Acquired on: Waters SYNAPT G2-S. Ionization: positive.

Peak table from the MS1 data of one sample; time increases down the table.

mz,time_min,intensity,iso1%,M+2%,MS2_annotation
335.149,4.53,1.9e4,-,-,
473.176,4.53,1.6e4,-,-,
105.070,4.53,1.3e4,-,-,
638.185,4.53,1.2e4,-,-,
130.078,4.53,9.3e3,-,-,
174.100,4.53,9.2e3,-,-,
432.117,4.53,9.2e3,42,-,
702.159,4.53,7.9e3,44,-,
317.138,4.53,7.8e3,-,-,
143.086,4.53,6.7e3,-,-,
275.060,4.59,4.2e4,12,-,
466.055,4.59,7.0e3,-,-,
407.167,4.67,3.6e4,-,-,
457.107,4.67,6.1e3,23,-,
369.151,4.73,7.0e5,15,-,
311.149,4.73,4.8e4,-,-,
293.138,4.73,2.9e4,16,-,C16H21O5+
193.062,4.73,2.2e4,-,-,
391.133,4.73,1.7e4,13,-,
135.117,4.73,1.6e4,-,-,
265.143,4.73,1.6e4,-,-,
107.086,4.73,1.2e4,-,-,
193.121,4.73,1.2e4,-,-,
153.128,4.73,1.2e4,-,-,
247.133,4.73,1.2e4,-,-,
291.120,4.73,1.1e4,-,-,
286.201,4.81,5.8e3,-,-,
243.100,4.81,5.2e3,-,-,
433.110,4.87,2.8e4,-,-,
217.086,4.87,1.7e4,-,-,
419.131,4.87,1.5e4,21,-,
328.212,4.87,1.4e4,18,-,
411.162,4.93,8.1e3,-,-,
449.178,5.01,2.6e4,-,-,
457.204,5.01,9.1e3,26,-,
151.076,5.01,6.7e3,-,-,
330.228,5.07,5.1e4,-,-,
267.120,5.07,2.9e4,-,-,
379.099,5.07,2.8e4,-,-,
181.086,5.07,6.7e3,-,-,
479.151,5.07,6.5e3,-,-,
203.107,5.07,5.9e3,-,-,
421.146,5.15,1.4e5,19,4,
159.117,5.15,2.7e4,12,-,
303.086,5.15,1.9e4,17,-,
245.115,5.15,1.7e4,-,-,
437.117,5.15,1.1e4,-,-,
117.070,5.15,1.1e4,12,-,
403.136,5.15,1.0e4,-,-,
443.128,5.15,6.6e3,-,-,
177.128,5.20,2.0e4,13,-,
450.176,5.20,1.7e4,23,-,
429.172,5.34,6.7e3,-,-,
286.202,5.40,2.0e6,14,-,
227.128,5.40,6.7e4,10,14,
249.110,5.40,1.5e4,-,-,
308.183,5.40,1.5e4,-,-,
183.081,5.48,7.8e3,-,-,
463.157,5.54,3.4e5,19,-,
151.076,5.54,8.9e4,-,-,
330.228,5.54,5.7e4,-,-,
247.133,5.54,3.5e4,14,-,C15H19O3+
203.107,5.54,6.1e3,-,-,
443.129,5.62,1.1e4,19,-,
363.144,5.67,2.6e5,18,3,C19H23O7+
159.117,5.67,1.9e5,11,1,
403.136,5.67,1.6e4,25,-,
281.117,5.67,1.4e4,21,-,
299.128,5.67,1.3e4,16,-,
345.133,5.67,1.2e4,23,-,
327.123,5.67,1.0e4,-,-,
253.123,5.67,8.9e3,-,-,
199.112,5.67,8.9e3,-,-,
409.146,5.67,6.2e3,24,-,
210.054,5.67,5.7e3,-,-,
271.133,5.67,5.6e3,-,-,
201.128,5.67,5.5e3,-,-,
835.269,5.67,5.2e3,41,-,
333.131,5.75,3.0e4,-,-,
407.167,5.75,1.4e4,21,-,
213.091,5.75,1.3e4,-,-,C14H13O2+
369.152,5.75,9.4e3,-,-,
286.201,5.81,1.7e5,15,-,
130.050,5.81,1.3e4,-,-,
276.160,5.81,6.4e3,-,-,
421.147,5.87,7.4e5,18,3,
245.115,5.87,2.6e5,-,-,
205.123,5.87,8.7e4,-,-,C13H17O2+
437.120,5.87,5.7e4,19,11,
819.303,5.87,5.4e4,41,12,
117.070,5.87,4.8e4,-,-,
163.076,5.87,4.5e4,-,-,
307.115,5.87,1.8e4,-,-,
328.212,5.87,1.6e4,-,-,
400.127,5.87,1.4e4,42,-,
147.081,5.87,1.0e4,-,-,
129.070,5.87,9.7e3,-,-,
841.285,5.87,9.4e3,48,-,
434.065,5.87,8.0e3,-,-,
177.091,5.87,7.8e3,-,-,
317.138,5.87,7.4e3,-,-,
381.154,5.87,6.8e3,-,-,
167.086,5.95,4.2e5,-,-,
165.070,5.95,2.3e5,-,-,
152.063,5.95,1.2e5,-,-,
331.228,5.95,4.3e4,22,-,
365.193,5.95,1.9e4,-,-,
372.238,5.95,1.1e4,-,-,
169.065,5.95,7.1e3,-,-,
279.156,5.95,6.7e3,-,-,
333.131,6.01,1.8e5,-,-,
330.227,6.01,1.0e5,-,-,
293.138,6.01,4.9e4,-,-,
469.203,6.01,4.0e4,-,-,
287.125,6.01,2.2e4,-,-,
411.162,6.01,1.7e4,24,-,
450.176,6.01,1.6e4,-,-,
191.107,6.01,1.4e4,-,-,
173.096,6.01,1.2e4,-,-,
298.201,6.01,9.0e3,-,-,
463.157,6.01,8.1e3,-,-,
229.143,6.01,6.3e3,-,-,
411.199,6.01,5.8e3,-,-,
235.169,6.01,5.3e3,-,-,
455.224,6.10,2.8e4,-,-,
567.273,6.10,2.2e4,-,-,
435.198,6.10,1.6e4,-,-,
204.087,6.10,1.2e4,-,-,
400.269,6.10,1.0e4,-,-,
138.056,6.10,7.6e3,-,-,
159.117,6.16,6.0e5,11,-,
163.076,6.16,3.0e5,10,-,
205.123,6.16,2.8e5,12,-,C13H17O2+
245.115,6.16,2.4e5,13,-,
117.070,6.16,2.0e5,10,-,
483.205,6.16,8.0e4,-,-,
107.050,6.16,7.4e4,-,-,
177.091,6.16,5.0e4,-,-,
131.086,6.16,4.5e4,12,-,
455.188,6.16,3.8e4,22,-,
119.086,6.16,3.7e4,-,-,
129.070,6.16,2.8e4,-,-,
147.081,6.16,2.6e4,-,-,
253.143,6.16,2.5e4,-,-,
385.147,6.16,2.5e4,-,-,
314.222,6.16,2.3e4,-,-,
275.126,6.16,1.8e4,-,-,
105.070,6.16,1.2e4,-,-,
273.110,6.16,9.0e3,-,-,
187.112,6.16,8.9e3,-,-,
145.065,6.16,7.6e3,-,-,
135.081,6.16,7.6e3,-,-,
263.089,6.16,7.5e3,-,-,
123.117,6.16,7.2e3,-,-,
144.093,6.16,6.3e3,-,-,
249.112,6.16,6.1e3,-,-,
157.102,6.16,5.6e3,-,-,
501.229,6.16,5.2e3,-,-,
310.201,6.24,6.6e5,15,-,
300.217,6.24,3.3e5,-,-,
464.191,6.24,1.0e5,31,-,
419.131,6.24,4.9e4,19,-,
251.127,6.24,2.0e4,16,-,
379.138,6.24,1.8e4,-,-,
175.112,6.24,1.4e4,-,-,
203.071,6.24,1.1e4,-,-,
449.178,6.24,9.4e3,-,-,
147.117,6.24,6.0e3,-,-,
203.107,6.24,5.2e3,-,-,
313.217,6.30,4.4e4,-,-,
365.120,6.30,2.6e4,-,-,
457.204,6.30,2.2e4,-,-,
171.081,6.30,1.8e4,-,-,
128.063,6.30,1.8e4,-,-,
297.167,6.30,1.4e4,-,-,
189.091,6.30,1.1e4,-,-,
143.086,6.30,1.0e4,-,-,
221.117,6.30,9.5e3,-,-,
291.120,6.30,8.9e3,-,-,
283.205,6.30,8.6e3,-,-,
243.100,6.30,7.4e3,-,-,
133.102,6.30,6.7e3,-,-,
409.147,6.30,5.9e3,-,-,
217.032,6.30,5.3e3,-,-,
259.094,6.36,1.4e6,-,-,
219.102,6.36,8.1e5,-,-,
191.107,6.36,5.0e5,-,-,C12H15O2+
145.102,6.36,1.8e5,-,-,
177.128,6.36,1.2e5,-,-,
274.144,6.36,8.2e4,-,-,
173.097,6.36,7.1e4,-,-,
347.222,6.36,6.7e4,-,-,
115.055,6.36,4.0e4,-,-,
486.172,6.36,2.5e4,-,-,
411.162,6.36,2.2e4,-,-,
398.253,6.36,1.0e4,-,-,
116.060,6.36,8.3e3,-,-,
130.078,6.36,7.6e3,-,-,
354.228,6.36,6.4e3,-,-,
271.206,6.36,6.3e3,-,-,
